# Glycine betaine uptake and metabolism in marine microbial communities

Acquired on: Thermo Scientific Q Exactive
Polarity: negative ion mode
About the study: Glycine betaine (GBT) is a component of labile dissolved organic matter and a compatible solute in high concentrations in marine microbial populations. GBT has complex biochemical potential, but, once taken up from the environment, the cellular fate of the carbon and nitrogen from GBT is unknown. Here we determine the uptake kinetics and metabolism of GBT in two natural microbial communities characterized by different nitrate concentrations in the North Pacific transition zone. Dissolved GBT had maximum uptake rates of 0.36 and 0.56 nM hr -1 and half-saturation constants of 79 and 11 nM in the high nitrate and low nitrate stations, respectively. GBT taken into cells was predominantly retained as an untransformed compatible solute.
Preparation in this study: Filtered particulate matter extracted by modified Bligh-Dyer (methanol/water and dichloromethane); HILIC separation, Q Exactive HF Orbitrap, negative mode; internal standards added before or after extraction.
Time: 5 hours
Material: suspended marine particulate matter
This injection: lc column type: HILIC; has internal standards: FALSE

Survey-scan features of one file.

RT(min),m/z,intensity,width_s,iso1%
15.98,107.0351,2.3e6,3,-
15.98,132.0556,1.4e6,2,-
15.98,60.9828,1.3e6,2,-
15.98,91.0289,1.1e6,2,-
15.98,145.0509,9.3e5,3,-
15.98,68.0128,9.1e5,2,-
15.98,92.0241,8.5e5,2,-
15.99,60.9878,5.7e6,2,-
15.99,65.0132,1.1e6,3,-
15.99,60.9830,1.1e6,3,-
16.00,60.9888,2.8e6,3,-
16.00,60.9831,1.1e6,3,-
16.06,60.9832,1.4e6,2,-
16.07,60.0079,2.8e6,3,3
16.07,60.9667,1.1e6,3,-
16.09,107.0351,2.6e6,2,-
16.09,132.0556,1.5e6,2,-
16.13,83.0238,3.9e6,3,-
16.13,109.0395,3.3e6,3,-
16.13,68.0129,1.8e6,2,-
16.13,65.0132,1.8e6,2,-
16.13,145.0509,1.6e6,2,-
16.13,91.0289,1.6e6,3,-
16.13,92.0241,1.5e6,2,-
16.13,122.0348,1.2e6,3,-
16.13,148.0506,9.2e5,3,-
16.13,136.0505,8.8e5,3,-
16.13,134.0348,8.0e5,3,-
16.16,60.9829,1.5e6,3,-
16.17,60.9958,5.2e6,3,-
16.17,60.9949,3.0e6,4,-
16.18,60.9667,1.3e6,7,-
16.19,60.9956,6.0e6,4,-
16.19,60.9948,2.9e6,9,-
16.20,61.0006,1.5e6,4,-
16.20,60.9828,1.3e6,2,-
16.21,60.9887,2.9e6,6,4
16.21,60.9950,2.2e6,3,-
16.22,60.9829,1.4e6,2,-
16.22,109.0395,1.3e6,3,-
